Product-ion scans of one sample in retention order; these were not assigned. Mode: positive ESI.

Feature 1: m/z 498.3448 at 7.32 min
184.066 999
185.047 392
186.067 192
478.533 48
479.356 670
480.350 938
481.323 31

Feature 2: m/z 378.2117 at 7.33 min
97.069 379
99.046 674
111.106 216
113.152 487
115.078 635
123.120 271
141.108 446
157.080 370
248.263 487
318.304 319
343.235 293
359.324 457
360.363 999
361.285 566

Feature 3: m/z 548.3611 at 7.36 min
184.073 262
185.055 96
186.050 36
528.442 29
529.456 999
530.402 734
531.329 40

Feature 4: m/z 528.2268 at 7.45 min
96.080 835
184.073 999
510.383 25
528.227 197

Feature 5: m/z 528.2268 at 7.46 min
184.051 876
241.186 43
322.162 26
377.204 30
378.229 117
387.330 57
448.236 39
466.286 26
469.316 36
472.184 123
493.317 21
509.548 50
510.424 999
511.340 106

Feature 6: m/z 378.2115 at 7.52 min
95.030 114
99.012 464
101.140 198
111.125 177
113.123 260
115.139 390
137.017 113
141.094 205
157.093 225
248.200 198
343.181 183
359.294 183
360.338 999
361.199 882

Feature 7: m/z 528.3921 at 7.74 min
104.107 409
184.073 999
345.327 20
510.383 97
528.393 353

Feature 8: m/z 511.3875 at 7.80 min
125.000 35
163.016 63
181.026 25
184.073 40
185.077 6
272.296 9
316.323 8
451.310 6
452.315 182
453.318 20
511.388 999

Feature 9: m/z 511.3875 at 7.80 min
184.163 78
452.411 999
492.480 42
493.479 70

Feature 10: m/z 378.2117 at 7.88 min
97.136 307
99.138 470
111.142 229
113.054 203
115.139 393
123.110 281
141.182 255
157.047 411
195.174 167
248.056 257
318.193 207
359.401 279
360.328 999
361.262 680

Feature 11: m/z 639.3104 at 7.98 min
337.024 31
338.026 31
393.086 54
394.089 94
395.091 73
470.121 25
471.123 27
525.178 33
526.183 177
527.186 298
581.242 23
582.245 305
583.248 999
639.311 144

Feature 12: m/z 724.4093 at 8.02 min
463.718 145
577.501 146
594.362 256
608.499 174
636.413 203
663.405 210
664.392 304
665.470 197
689.525 342
690.475 151
705.632 432
706.527 999
707.476 747
715.975 323

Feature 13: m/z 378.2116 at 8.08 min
97.093 385
99.059 413
113.040 275
115.056 287
123.096 309
141.023 226
157.135 313
248.245 242
301.360 186
302.298 207
318.326 214
343.298 189
360.347 999
361.183 570

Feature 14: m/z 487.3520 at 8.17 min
109.101 27
155.010 46
181.084 21
272.294 33
315.339 69
319.194 50
346.333 999
375.169 32
443.319 203
459.418 28
468.389 24
469.403 216

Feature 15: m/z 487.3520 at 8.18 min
346.347 182
399.221 26
426.410 28
427.320 27
429.301 22
431.258 41
441.428 26
443.381 73
451.362 26
468.520 33
469.378 999
470.302 48

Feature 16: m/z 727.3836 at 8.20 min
369.183 74
557.202 32
613.268 299
669.330 999
727.385 443

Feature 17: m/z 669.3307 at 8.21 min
181.026 207
189.031 31
227.047 35
245.094 82
283.110 125
313.120 324
339.172 27
353.188 25
369.182 999
383.198 33
501.144 43
557.207 533
613.269 811
669.331 316

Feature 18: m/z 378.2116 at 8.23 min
97.108 58
99.086 75
111.101 56
113.081 58
115.127 102
123.055 58
195.214 58
248.167 57
319.210 999
320.318 56
343.242 40
359.340 57
360.280 178
361.254 151

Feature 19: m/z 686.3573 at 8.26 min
386.298 29
401.280 36
651.347 32
668.638 70
669.395 999

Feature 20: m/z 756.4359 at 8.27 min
133.087 31
139.126 24
184.073 35
218.161 26
223.093 27
268.766 23
311.289 36
369.181 121
557.210 58
613.268 443
660.456 25
669.331 999
739.813 28
756.435 121

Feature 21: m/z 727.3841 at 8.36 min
123.042 74
177.814 28
195.099 34
208.142 33
229.086 30
237.110 32
253.101 36
369.179 57
531.538 35
613.270 337
669.331 999
708.832 28
723.998 38
727.383 360

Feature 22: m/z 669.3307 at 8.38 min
181.026 197
189.031 34
227.047 38
245.094 81
283.109 125
313.120 323
339.172 25
353.188 29
369.182 999
383.199 28
501.144 38
557.206 521
613.269 787
669.330 301

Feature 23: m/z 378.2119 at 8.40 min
97.135 201
99.076 253
113.073 153
115.080 247
141.027 103
151.126 118
157.107 255
248.161 140
318.146 126
319.244 999
343.271 106
359.308 147
360.350 473
361.228 295

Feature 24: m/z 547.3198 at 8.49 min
415.366 89
417.313 88
433.338 229
447.349 44
459.420 72
483.396 37
487.406 145
489.449 51
503.362 42
511.332 173
512.375 53
528.589 192
529.454 999
530.427 172

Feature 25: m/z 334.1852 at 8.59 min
101.121 263
109.121 213
113.118 167
115.127 288
141.129 143
149.149 201
157.175 180
167.134 146
169.101 318
171.200 244
288.302 128
299.260 196
316.168 698
317.248 999

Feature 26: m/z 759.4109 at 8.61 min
123.041 38
133.086 48
164.920 42
184.073 155
241.062 59
245.094 91
283.263 266
284.266 222
301.157 37
371.199 50
401.208 999
639.452 31
661.438 36
701.358 380

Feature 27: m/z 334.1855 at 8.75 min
101.141 368
111.088 111
113.087 289
115.065 198
149.088 187
157.167 150
167.214 131
169.088 276
171.209 299
215.063 153
274.180 138
299.247 284
316.208 874
317.133 999

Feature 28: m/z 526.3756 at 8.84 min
184.075 837
185.078 349
186.067 216
506.445 38
507.444 353
508.425 999
509.522 170

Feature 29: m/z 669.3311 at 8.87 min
181.026 63
245.094 40
283.109 60
313.120 148
339.172 22
369.182 655
383.198 24
557.206 381
613.269 999
669.331 718

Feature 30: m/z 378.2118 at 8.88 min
95.118 184
99.100 518
101.139 284
111.042 317
113.027 309
115.072 307
157.052 384
179.079 179
248.221 349
318.155 180
342.318 194
343.182 257
360.338 870
361.206 999

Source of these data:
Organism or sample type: Homo sapiens
Mass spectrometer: LTQ Velos ETD
Study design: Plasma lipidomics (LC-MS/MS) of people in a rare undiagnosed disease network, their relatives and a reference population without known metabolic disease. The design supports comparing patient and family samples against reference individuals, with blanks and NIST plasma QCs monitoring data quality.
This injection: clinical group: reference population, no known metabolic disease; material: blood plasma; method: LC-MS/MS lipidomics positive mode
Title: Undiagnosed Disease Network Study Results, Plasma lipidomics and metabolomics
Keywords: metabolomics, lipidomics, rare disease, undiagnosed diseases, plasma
